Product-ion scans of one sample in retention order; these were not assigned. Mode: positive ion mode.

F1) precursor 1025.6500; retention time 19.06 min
<pre>
> 557.5995 579
> 609.3612 391
> 668.1322 135
> 679.3653 394
> 703.6779 98
> 738.3695 308
> 774.3948 336
> 861.9178 50
> 864.0470 748
> 889.5065 427
> 934.5734 275
> 943.7159 120
> 965.9944 72
> 981.5970 55
> 982.3254 324
> 988.8822 138
> 989.6427 187
> 993.4883 345
> 1007.5009 621
> 1013.5630 999
</pre>

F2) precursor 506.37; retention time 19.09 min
<pre>
> 408.3212 77
> 409.3293 45
> 426.2494 56
> 444.2686 51
> 445.3256 401
> 446.3282 999
> 447.2584 307
> 488.3503 64
</pre>

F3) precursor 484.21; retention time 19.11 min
<pre>
> 256.1992 46
> 392.3356 44
> 424.0603 85
> 451.1444 119
> 452.1752 999
> 466.2574 100
</pre>

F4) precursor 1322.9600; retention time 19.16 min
<pre>
> 497.2498 53
> 594.6631 71
> 596.1471 73
> 606.5513 65
> 721.6124 73
> 723.6304 198
> 724.6771 78
> 749.8019 68
> 820.6630 999
> 821.7218 318
> 822.6554 144
> 836.6299 406
> 837.7749 139
> 866.7003 180
> 879.7745 80
> 947.5872 50
> 974.8102 75
> 975.7460 193
> 976.7041 82
> 988.7560 171
> 989.7860 77
> 1004.8005 626
> 1005.7118 308
> 1032.6597 213
> 1193.6188 51
> 1194.5540 59
> 1207.6805 314
> 1208.6698 244
> 1225.7372 68
> 1272.9114 157
> 1273.7863 61
> 1278.9098 54
> 1290.7086 172
> 1291.7378 154
> 1304.6429 120
> 1305.6555 58
</pre>

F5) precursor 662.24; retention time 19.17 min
<pre>
> 356.3034 428
> 370.3474 282
> 379.8612 55
> 392.8994 45
> 425.8079 42
> 477.4403 85
> 543.5343 42
> 554.1836 205
> 555.2222 330
> 561.8489 46
> 563.5992 62
> 574.2561 999
> 575.3483 939
> 594.6553 46
> 597.3348 720
> 598.2543 65
> 601.4358 211
> 602.5793 60
> 604.3413 453
> 605.1187 177
> 624.3793 48
> 629.4186 724
> 630.2008 643
> 633.2550 264
> 634.2637 226
> 637.7952 83
> 643.4218 53
> 653.7211 298
</pre>

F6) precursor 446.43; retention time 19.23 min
<pre>
> 236.1060 136
> 279.2761 82
> 386.2738 67
> 410.3915 505
> 411.4327 66
> 414.2889 95
> 428.3842 999
> 429.3661 66
</pre>

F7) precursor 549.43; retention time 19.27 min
<pre>
> 319.2841 167
> 375.3792 101
> 403.2910 293
> 421.3840 108
> 465.3117 563
> 487.3322 999
> 488.4096 111
> 505.3632 333
> 506.4787 47
> 531.4366 79
</pre>

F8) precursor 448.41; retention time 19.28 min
<pre>
> 172.9746 42
> 250.8792 82
> 268.0961 75
> 279.2517 68
> 289.2667 63
> 410.3167 999
> 411.3994 109
> 412.3560 87
> 416.2051 409
> 430.3076 683
> 431.2641 264
</pre>

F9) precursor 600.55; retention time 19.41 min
<pre>
> 360.4041 44
> 402.2381 280
> 403.2776 83
> 404.3344 144
> 432.3624 763
> 433.4068 171
> 459.3130 96
> 477.0886 78
> 483.4576 55
> 511.4101 999
> 512.4692 345
> 528.4688 260
> 529.5099 146
> 544.3570 152
</pre>

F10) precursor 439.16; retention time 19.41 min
<pre>
> 221.1487 999
> 319.1146 459
> 420.1410 43
> 421.1898 103
</pre>

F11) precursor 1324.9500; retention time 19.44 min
<pre>
> 723.6705 75
> 724.6260 138
> 820.6426 170
> 821.6579 319
> 822.6820 95
> 823.6716 69
> 835.6535 44
> 836.6815 106
> 837.6605 127
> 838.7394 43
> 867.6409 66
> 948.8234 106
> 975.6879 47
> 976.6417 76
> 989.6929 46
> 1004.7896 109
> 1005.7117 315
> 1006.6887 110
> 1032.9945 54
> 1033.6993 117
> 1151.7288 119
> 1175.7634 53
> 1192.9641 246
> 1193.7971 999
> 1194.7987 390
> 1195.8014 113
> 1291.6523 48
</pre>

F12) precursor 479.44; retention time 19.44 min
<pre>
> 253.1325 54
> 327.1539 89
> 341.1920 344
> 359.3189 70
> 379.2496 360
> 461.2301 999
> 462.1077 59
</pre>

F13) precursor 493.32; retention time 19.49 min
<pre>
> 333.2841 54
> 341.1589 263
> 359.2448 63
> 393.2822 251
> 475.2828 999
</pre>

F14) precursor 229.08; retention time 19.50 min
<pre>
> 88.0852 106
> 88.9565 71
> 90.9288 56
> 104.9488 160
> 113.0466 110
> 124.0233 41
> 134.9988 204
> 141.0319 285
> 145.0718 58
> 151.0194 999
> 154.9872 133
> 159.0830 76
> 161.0854 395
> 173.0177 292
> 183.9049 62
> 201.1154 61
</pre>

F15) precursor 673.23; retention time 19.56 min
<pre>
> 311.3492 65
> 370.0052 120
> 377.1740 60
> 483.2316 79
> 484.5380 72
> 497.4553 131
> 498.5106 75
> 507.4193 236
> 523.4010 206
> 524.5710 176
> 525.3745 81
> 529.4022 141
> 530.3292 97
> 536.5132 59
> 573.0627 779
> 574.1458 479
> 594.8270 57
> 596.8140 98
> 597.5151 80
> 598.7587 131
> 608.1861 999
> 609.1079 245
> 610.0369 129
> 610.6771 68
> 626.4064 65
> 641.1781 232
> 641.8957 56
> 654.1862 110
> 657.1285 147
> 657.7969 138
> 663.2360 568
> 664.2343 126
</pre>

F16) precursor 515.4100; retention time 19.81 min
<pre>
> 168.9483 43
> 185.0607 330
> 185.9947 97
> 203.1284 999
> 259.2164 947
> 260.1356 45
> 330.0596 43
> 339.1929 42
> 353.2644 176
> 433.3359 56
> 445.0725 48
> 472.9219 43
> 479.2852 133
> 496.4960 151
> 497.3984 181
</pre>

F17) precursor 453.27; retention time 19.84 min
<pre>
> 221.0898 999
> 319.2281 524
> 435.0288 298
</pre>

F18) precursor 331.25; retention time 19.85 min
<pre>
> 98.9033 90
> 106.9716 186
> 128.8369 42
> 161.0773 49
> 187.2191 185
> 201.0762 45
> 218.1561 118
> 229.0182 99
> 246.8330 241
> 252.8860 130
> 255.0152 133
> 262.7079 119
> 272.2872 42
> 281.2905 140
> 287.2523 106
> 290.2629 75
> 299.2806 158
> 305.7866 203
> 313.2835 999
> 313.9395 161
> 322.7231 311
</pre>

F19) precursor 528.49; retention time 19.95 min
<pre>
> 314.2929 73
> 374.2773 205
> 468.3632 999
> 469.4770 161
</pre>

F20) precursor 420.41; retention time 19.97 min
<pre>
> 130.9748 69
> 139.9749 51
> 145.0580 71
> 171.0518 73
> 179.0934 48
> 213.2379 120
> 247.2953 79
> 279.2181 46
> 328.3491 384
> 336.3033 85
> 360.2639 976
> 361.3872 78
> 378.2206 45
> 388.2503 999
</pre>

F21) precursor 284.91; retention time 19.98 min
<pre>
> 87.9724 999
> 101.1242 48
> 101.9989 324
> 217.0260 61
> 223.1333 49
> 267.2028 271
</pre>

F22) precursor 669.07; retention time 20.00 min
<pre>
> 338.2115 159
> 370.2298 352
> 431.7078 75
> 495.2540 95
> 604.2784 999
> 637.3719 61
> 650.4752 57
> 653.2803 81
> 660.2584 67
</pre>

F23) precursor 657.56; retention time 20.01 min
<pre>
> 244.2973 103
> 249.9383 42
> 284.3301 126
> 306.1345 235
> 328.1733 48
> 331.3679 50
> 344.9901 59
> 357.7209 50
> 416.2708 152
> 419.4657 70
> 426.2900 118
> 433.2051 113
> 447.4094 152
> 459.0929 71
> 483.4322 53
> 504.2318 99
> 516.5806 210
> 523.2268 60
> 527.4269 76
> 550.2470 75
> 557.9615 137
> 565.2864 54
> 579.5394 137
> 588.5199 43
> 589.5331 102
> 593.2570 52
> 599.2554 111
> 611.8087 46
> 613.4753 120
> 621.4689 78
> 625.2291 547
> 626.4574 87
> 639.3066 999
> 640.2672 160
> 642.7438 64
</pre>

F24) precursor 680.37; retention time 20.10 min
<pre>
> 310.9126 102
> 313.1738 229
> 370.2918 117
> 380.2938 73
> 429.0817 54
> 479.4084 90
> 491.5677 52
> 495.4206 74
> 497.4115 234
> 507.3564 134
> 508.1826 48
> 522.7780 87
> 523.3868 247
> 524.2498 46
> 561.4814 59
> 606.6285 58
> 607.5079 71
> 608.5315 272
> 609.5608 82
> 615.4827 111
> 616.5049 125
> 636.2675 151
> 647.8696 44
> 649.0671 77
> 663.8958 71
> 664.6949 115
> 670.0133 999
</pre>

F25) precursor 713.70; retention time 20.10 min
<pre>
> 261.0975 46
> 351.2746 53
> 385.4155 44
> 433.7604 73
> 474.5011 145
> 559.3243 220
> 560.2556 61
> 653.5728 94
> 655.2997 56
> 678.3004 55
> 680.0790 381
> 684.2377 46
> 690.9991 999
> 691.9651 42
> 695.2670 113
> 696.2009 83
</pre>

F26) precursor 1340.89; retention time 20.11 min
<pre>
> 609.5753 93
> 610.5302 85
> 723.5783 99
> 724.5654 286
> 725.5861 291
> 726.6301 96
> 763.7430 77
> 765.6086 82
> 834.6313 217
> 835.6735 595
> 836.7090 999
> 837.6923 842
> 838.6462 490
> 839.6139 223
> 863.5591 70
> 881.9188 84
> 882.7032 112
> 895.7906 76
> 990.0541 73
> 990.7776 100
> 991.6808 215
> 992.6992 116
> 1004.6730 173
> 1005.7626 133
> 1018.6221 70
> 1019.7781 354
> 1020.7681 735
> 1021.8185 561
> 1022.8984 104
> 1047.5804 108
> 1048.7118 312
> 1049.6727 174
> 1211.7067 73
> 1306.8655 112
> 1307.8665 194
> 1321.8809 74
</pre>

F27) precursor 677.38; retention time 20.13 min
<pre>
> 256.1041 58
> 306.9444 108
> 312.6854 83
> 376.3641 75
> 389.7534 58
> 390.4457 48
> 409.9963 48
> 416.9654 84
> 426.0604 999
> 427.1191 501
> 427.9844 52
> 431.8552 112
> 439.4363 48
> 485.2855 94
> 489.4120 77
> 490.2133 47
> 502.3729 53
> 511.3134 55
> 517.8921 160
> 518.5576 114
> 531.9536 50
> 568.7196 204
> 596.8610 120
> 597.6906 47
> 605.0377 59
> 612.6421 150
> 613.4447 161
> 614.1926 148
> 645.0565 94
> 651.9762 268
> 652.6276 171
> 653.2780 95
> 661.1948 868
> 662.0305 269
> 668.2349 993
> 669.2063 167
</pre>

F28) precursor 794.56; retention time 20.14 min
<pre>
> 355.6802 41
> 420.1717 108
> 464.4646 40
> 481.2434 56
> 482.4303 117
> 487.2664 68
> 492.2502 53
> 520.8311 126
> 567.4211 151
> 602.1461 80
> 609.3375 92
> 611.4405 49
> 624.5392 166
> 625.3981 167
> 639.5925 110
> 661.2451 43
> 673.8015 59
> 675.8249 83
> 709.7052 158
> 716.3658 59
> 725.2950 42
> 726.5736 178
> 733.0515 73
> 733.6533 999
> 734.6417 337
> 735.7153 55
> 750.6311 68
> 757.5850 75
> 763.6021 85
> 775.7289 369
> 776.5753 356
> 777.5339 322
</pre>

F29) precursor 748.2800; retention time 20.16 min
<pre>
> 600.1857 50
> 680.0044 816
> 680.6370 999
> 682.1467 164
> 688.4413 42
> 716.2509 57
> 729.4456 51
> 730.2831 60
> 731.6093 79
</pre>

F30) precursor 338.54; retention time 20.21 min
<pre>
> 149.0657 56
> 162.9901 67
> 167.1095 42
> 169.9643 47
> 176.9711 80
> 198.1461 150
> 212.2125 83
> 253.9533 49
> 303.2814 603
> 321.1750 999
</pre>

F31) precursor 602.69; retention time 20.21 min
<pre>
> 343.3093 41
> 360.2855 55
> 404.2439 256
> 432.3571 446
> 433.4118 98
> 485.4317 93
> 499.3846 52
> 512.6941 59
> 513.3725 999
> 514.3843 368
> 527.3932 46
> 530.4923 335
> 531.4382 101
> 584.3883 43
</pre>

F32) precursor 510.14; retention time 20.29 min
<pre>
> 168.9424 103
> 182.8717 67
> 184.1503 483
> 196.1028 106
> 208.0887 66
> 238.1060 67
> 240.1738 67
> 267.1639 105
> 271.1410 96
> 271.9939 67
> 326.2870 117
> 360.4386 85
> 373.0774 60
> 398.3994 112
> 401.3978 90
> 414.0957 178
> 423.3904 61
> 425.1271 108
> 428.0339 193
> 439.1588 53
> 441.4860 137
> 450.7182 137
> 451.5530 69
> 453.6760 125
> 465.5435 58
> 473.4772 60
> 477.3622 81
> 478.5185 53
> 480.3042 180
> 481.3486 450
> 482.2558 251
> 491.4490 200
> 492.3695 999
> 493.3247 422
> 495.2642 404
> 496.5233 368
</pre>

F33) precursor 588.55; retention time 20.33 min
<pre>
> 288.2449 152
> 348.2313 642
> 349.2822 66
> 528.3706 999
> 529.4771 281
</pre>

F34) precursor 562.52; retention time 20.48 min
<pre>
> 210.1008 63
> 211.1099 107
> 251.2094 72
> 252.2306 132
> 253.2469 86
> 303.3504 81
> 311.3222 62
> 314.2460 76
> 335.3842 273
> 360.2674 87
> 393.2906 150
> 394.1704 71
> 395.2031 74
> 426.2031 157
> 429.5164 60
> 452.2369 138
> 463.2290 125
> 465.3454 112
> 473.9854 63
> 485.5168 59
> 489.2307 154
> 503.3723 84
> 515.9591 350
> 516.6755 291
> 518.2369 150
> 519.4865 103
> 527.3427 87
> 532.4259 147
> 533.5909 276
> 535.5019 272
> 540.3195 162
> 543.1207 269
> 544.5453 999
> 545.5659 180
> 548.2255 92
> 553.9406 60
</pre>

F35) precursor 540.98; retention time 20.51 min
<pre>
> 184.9774 148
> 215.0380 137
> 253.0630 193
> 283.9783 104
> 302.0470 430
> 307.0537 158
> 310.1448 194
> 314.0409 110
> 326.9381 129
> 335.1385 126
> 365.2098 87
> 371.3045 281
> 372.1471 383
> 395.8502 151
> 421.3508 356
> 428.3010 92
> 431.3538 138
> 436.8469 185
> 452.3153 136
> 457.3638 156
> 459.0850 172
> 465.1183 178
> 470.8018 133
> 490.4686 616
> 495.4548 159
> 496.2753 217
> 499.6847 192
> 504.7122 111
> 505.5782 104
> 506.5445 222
> 509.0347 146
> 512.2831 152
> 514.8479 87
> 522.4619 628
> 523.4258 999
> 531.4240 585
</pre>

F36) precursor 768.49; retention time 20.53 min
<pre>
> 236.0460 164
> 437.8969 212
> 454.8123 172
> 469.0644 320
> 482.5045 289
> 483.6701 194
> 488.7945 260
> 508.4993 483
> 522.6866 393
> 534.0967 170
> 535.5076 159
> 553.3174 334
> 561.1895 151
> 564.2054 407
> 576.9980 154
> 578.2405 348
> 585.4537 152
> 598.7115 402
> 605.5789 261
> 606.6348 164
> 611.8099 215
> 623.4313 332
> 640.5946 149
> 646.5321 221
> 651.2004 433
> 655.1947 388
> 661.3274 238
> 696.6676 213
> 709.3723 833
> 724.2428 201
> 731.4816 388
> 735.8969 156
> 749.6702 315
> 750.4037 999
> 751.0959 879
> 751.8378 176
</pre>

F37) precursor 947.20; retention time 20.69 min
<pre>
> 437.0777 182
> 467.1462 655
> 590.7402 195
> 660.5878 313
> 691.3025 326
> 741.0347 69
> 746.6615 271
> 767.0105 533
> 776.4115 162
> 794.8615 472
> 799.3140 215
> 800.5328 85
> 803.4142 157
> 811.4148 131
> 825.1106 498
> 829.2667 429
> 833.9324 329
> 878.4846 251
> 896.3663 193
> 909.8347 252
> 911.2186 691
> 911.8625 51
> 926.6390 399
> 928.8254 999
> 929.6611 698
</pre>

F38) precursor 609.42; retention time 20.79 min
<pre>
> 531.4150 216
> 532.4701 57
> 559.3220 107
> 565.4155 43
> 577.4177 73
> 591.2715 999
> 592.3210 194
</pre>

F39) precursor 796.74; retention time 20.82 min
<pre>
> 332.9312 142
> 383.3149 146
> 406.8234 260
> 447.5383 242
> 459.2529 433
> 471.1234 545
> 479.5210 142
> 483.4281 354
> 488.3806 349
> 497.6505 251
> 498.7065 212
> 536.5571 309
> 552.6591 172
> 567.9262 230
> 589.5300 353
> 612.2662 261
> 633.2214 183
> 634.0221 164
> 634.9868 194
> 637.5309 170
> 653.0764 214
> 660.9841 335
> 669.5349 218
> 689.1584 278
> 725.4614 520
> 736.4716 315
> 737.5146 476
> 744.5647 141
> 760.3590 473
> 764.3467 128
> 765.6492 323
> 769.0092 302
> 777.8041 430
> 778.5228 999
> 779.7776 160
> 787.5692 361
</pre>

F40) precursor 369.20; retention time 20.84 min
<pre>
> 135.1301 65
> 149.0827 67
> 161.0529 68
> 215.1585 53
> 229.1841 49
> 243.2037 61
> 257.3226 58
> 269.2926 42
> 287.1152 64
> 309.1273 999
</pre>

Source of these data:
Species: Hyalidium penicilliforme
Instrument: LTQ Advantage Max spectrometer
Method: LTQ Advantage Max
Dataset: Cyanobacteria, Hyalidium penicilliforme
